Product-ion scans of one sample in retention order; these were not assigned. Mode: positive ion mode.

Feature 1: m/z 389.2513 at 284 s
big peaks (over 30%):
387.2364 389.2498

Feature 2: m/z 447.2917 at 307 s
big peaks (over 30%):
445.2769 447.2933
mid-size peaks (5 to 30%):
262.9170 368.8897 428.8516

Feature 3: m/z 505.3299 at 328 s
big peaks (over 30%):
503.3198 505.3337
mid-size peaks (5 to 30%):
417.8297

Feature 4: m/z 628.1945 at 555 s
big peaks (over 30%):
223.0629 299.0625 355.0703 356.0701
mid-size peaks (5 to 30%):
73.0483 147.0642 149.0443 167.0565 207.0339 224.0645 225.0431 266.9995 268.0019 281.0511 285.0092 286.0103 287.0064 297.0822 300.0637 301.0605 341.0178 357.0669 359.0293 360.0292 371.1034 372.1051 429.0901 430.0898
small peaks (up to 5%):
282.0495 283.0479 342.0248 358.0664 361.0291 373.0928 431.0882 445.1192

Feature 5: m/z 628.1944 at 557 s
big peaks (over 30%):
223.0625 285.0092 299.0608 355.0700 356.0687
mid-size peaks (5 to 30%):
73.0488 149.0441 207.0335 224.0632 225.0436 226.0429 266.9996 281.0512 282.0490 286.0081 297.0816 300.0593 301.0582 341.0170 357.0694 359.0279 360.0298 371.1015 372.1006 373.0921 429.0896
small peaks (up to 5%):
147.0642 167.0545 268.0005 268.9960 287.0095 298.0842 358.0696 361.0271 430.0913 431.0848

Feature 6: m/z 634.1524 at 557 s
big peaks (over 30%):
358.0689 634.1504
mid-size peaks (5 to 30%):
149.0451 223.0625 224.0629 225.0594 269.9893 285.0061 287.0105 299.0553 300.0651 301.0624 355.0437 355.0680 356.0688 357.0704 359.0648 361.0266 372.1024 432.0873

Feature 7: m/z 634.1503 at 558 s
big peaks (over 30%):
224.0624 357.0660 358.0664 634.1488
mid-size peaks (5 to 30%):
223.0657 225.0587 300.0586 302.0631 355.0667 356.0677 359.0584 372.0991 373.0987 374.0988

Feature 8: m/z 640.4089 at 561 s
big peaks (over 30%):
640.4074
mid-size peaks (5 to 30%):
617.4139
small peaks (up to 5%):
87.0431

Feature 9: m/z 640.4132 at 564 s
big peaks (over 30%):
640.4074
mid-size peaks (5 to 30%):
87.0459 460.8072 617.4052 617.9064

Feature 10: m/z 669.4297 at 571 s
big peaks (over 30%):
669.4327
mid-size peaks (5 to 30%):
87.0440 646.4302 646.9357
small peaks (up to 5%):
203.1274 359.2053

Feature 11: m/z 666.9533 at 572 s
big peaks (over 30%):
87.0448 646.9265
mid-size peaks (5 to 30%):
88.0483 203.1293 646.4201 663.4203

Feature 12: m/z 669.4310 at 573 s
big peaks (over 30%):
669.4295
mid-size peaks (5 to 30%):
87.0449 646.4310
small peaks (up to 5%):
203.1301 226.9507

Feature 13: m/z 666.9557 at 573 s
big peaks (over 30%):
87.0443 203.1276
mid-size peaks (5 to 30%):
664.4442

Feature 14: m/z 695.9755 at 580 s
big peaks (over 30%):
87.0444
mid-size peaks (5 to 30%):
675.4424

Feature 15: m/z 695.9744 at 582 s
big peaks (over 30%):
87.0441 117.0917 203.1281 675.4462

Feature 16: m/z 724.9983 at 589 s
big peaks (over 30%):
87.0450 117.0904
mid-size peaks (5 to 30%):
533.3256 704.9703

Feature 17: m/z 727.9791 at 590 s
big peaks (over 30%):
727.9774
mid-size peaks (5 to 30%):
87.0452
small peaks (up to 5%):
203.1291 725.1528

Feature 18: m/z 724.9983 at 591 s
big peaks (over 30%):
87.0448
mid-size peaks (5 to 30%):
200.1201 544.7020

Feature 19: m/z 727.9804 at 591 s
big peaks (over 30%):
727.9754
mid-size peaks (5 to 30%):
87.0455
small peaks (up to 5%):
200.1188 704.4763

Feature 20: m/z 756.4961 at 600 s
big peaks (over 30%):
756.4934
mid-size peaks (5 to 30%):
87.0445 203.1260
small peaks (up to 5%):
145.0858

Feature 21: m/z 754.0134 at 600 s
big peaks (over 30%):
87.0456 203.1245 261.1712
mid-size peaks (5 to 30%):
200.1222 484.7632 733.5012

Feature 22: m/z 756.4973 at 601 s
big peaks (over 30%):
756.4974
mid-size peaks (5 to 30%):
87.0450
small peaks (up to 5%):
200.1225 203.1289 341.1959 417.2446 475.3132 733.4878 734.0125 754.5289

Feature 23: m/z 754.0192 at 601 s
big peaks (over 30%):
87.0450 203.1253
mid-size peaks (5 to 30%):
117.0915 261.1727 417.2503

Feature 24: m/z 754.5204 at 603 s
big peaks (over 30%):
87.0459 203.1265
mid-size peaks (5 to 30%):
145.0847 261.1619 399.2295 475.2924 515.3235 733.4968

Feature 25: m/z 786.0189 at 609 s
big peaks (over 30%):
786.0176
mid-size peaks (5 to 30%):
87.0446 203.1273
small peaks (up to 5%):
200.1244 226.9506 342.1979 417.2452 475.2984 762.5236 782.8471

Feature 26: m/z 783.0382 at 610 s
big peaks (over 30%):
87.0456
mid-size peaks (5 to 30%):
117.0897 175.1295 203.1262 229.1437 399.2384 783.0316

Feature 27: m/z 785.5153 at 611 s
big peaks (over 30%):
785.5165
mid-size peaks (5 to 30%):
87.0452 762.5151
small peaks (up to 5%):
88.0470 145.0880 200.1201 203.1296 341.1940 540.7950 783.5192 783.8867

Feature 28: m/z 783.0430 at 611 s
big peaks (over 30%):
87.0452 200.1213 203.1284
mid-size peaks (5 to 30%):
261.1639

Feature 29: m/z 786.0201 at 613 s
big peaks (over 30%):
786.0176
mid-size peaks (5 to 30%):
87.0451 203.1355 783.1926 783.5263
small peaks (up to 5%):
784.1920

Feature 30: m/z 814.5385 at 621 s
big peaks (over 30%):
814.5372
mid-size peaks (5 to 30%):
87.0444
small peaks (up to 5%):
200.1226 203.1270 261.1691 791.5417

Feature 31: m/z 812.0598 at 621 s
big peaks (over 30%):
87.0438 117.0899 203.1265 261.1666
mid-size peaks (5 to 30%):
145.0897 319.2165 812.0618

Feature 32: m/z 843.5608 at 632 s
big peaks (over 30%):
843.5594
mid-size peaks (5 to 30%):
87.0452 203.1274
small peaks (up to 5%):
261.1689 399.2339 820.5627 841.5889 841.9032

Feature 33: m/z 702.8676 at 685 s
big peaks (over 30%):
226.9520
mid-size peaks (5 to 30%):
90.9775 158.9654 294.9345 298.9788 362.9305 430.9167 699.4608 699.9547

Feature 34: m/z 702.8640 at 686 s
big peaks (over 30%):
158.9653 226.9516
mid-size peaks (5 to 30%):
90.9758 162.9977 227.9517 294.9377 362.9276 430.9090 699.4532 700.4577

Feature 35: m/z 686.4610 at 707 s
big peaks (over 30%):
686.4538
mid-size peaks (5 to 30%):
87.0451 158.9651 226.9490
small peaks (up to 5%):
203.1279 216.9270 683.4391 684.4597

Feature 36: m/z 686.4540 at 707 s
big peaks (over 30%):
686.4558
mid-size peaks (5 to 30%):
87.0440 107.9667 158.9628 226.9503 258.1697 394.2410 671.1188 671.4650 683.4490

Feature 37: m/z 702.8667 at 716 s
big peaks (over 30%):
158.9650 226.9500
mid-size peaks (5 to 30%):
90.9782 216.9228 230.9905 294.9393 298.9698 362.9259
small peaks (up to 5%):
265.9567 669.9545 699.9601

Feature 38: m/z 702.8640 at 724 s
big peaks (over 30%):
158.9656 226.9516
mid-size peaks (5 to 30%):
87.0452 90.9783 294.9361 362.9254 698.9517 699.4597

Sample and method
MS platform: maXis
Study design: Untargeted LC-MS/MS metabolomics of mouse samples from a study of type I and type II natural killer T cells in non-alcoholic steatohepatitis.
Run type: blank
Method: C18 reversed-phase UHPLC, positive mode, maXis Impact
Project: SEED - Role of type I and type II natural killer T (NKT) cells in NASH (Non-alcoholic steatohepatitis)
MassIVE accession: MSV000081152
